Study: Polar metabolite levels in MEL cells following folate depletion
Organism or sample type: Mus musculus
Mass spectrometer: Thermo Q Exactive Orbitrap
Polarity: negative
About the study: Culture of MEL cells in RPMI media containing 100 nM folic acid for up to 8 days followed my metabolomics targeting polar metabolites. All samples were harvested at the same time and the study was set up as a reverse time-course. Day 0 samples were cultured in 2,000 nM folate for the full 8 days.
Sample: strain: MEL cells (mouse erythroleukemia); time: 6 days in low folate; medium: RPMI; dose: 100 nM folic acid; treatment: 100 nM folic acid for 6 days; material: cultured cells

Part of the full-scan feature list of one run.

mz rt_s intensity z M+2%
482.110 581 6.4e6 1 -
358.048 581 6.0e6 - -
175.089 581 5.1e6 - -
613.164 581 3.1e6 - -
309.081 581 2.8e6 - -
504.092 581 1.7e6 - -
365.037 581 9.1e5 - -
117.008 581 6.6e5 - -
306.077 584 1.7e8 1 4
197.007 584 1.1e6 - -
152.535 586 8.1e6 - -
390.082 586 7.2e6 - -
94.981 586 4.9e6 - -
174.949 586 1.9e6 - -
175.046 586 1.4e6 - -
105.020 586 1.1e6 - -
534.124 588 1.0e7 1 -
96.970 588 6.5e6 - -
665.179 588 2.4e6 - -
214.049 590 9.5e6 - -
104.036 590 8.6e6 - -
358.092 590 3.0e6 - -
505.145 590 2.6e6 1 1
74.025 590 2.3e6 - -
489.144 590 8.9e5 - -
717.194 590 6.9e5 - -
78.959 590 6.9e5 - -
344.049 590 5.6e5 - -
146.046 593 4.7e8 1 1
128.036 593 2.8e7 1 -
102.056 593 1.3e7 1 -
244.060 593 1.2e7 1 -
329.113 593 7.7e6 1 -
182.059 593 5.8e6 - -
152.060 593 2.0e6 - -
315.082 593 1.9e6 - -
147.043 593 1.8e6 - -
322.079 593 9.9e5 - -
122.986 593 8.6e5 - -
168.043 593 5.2e5 - -
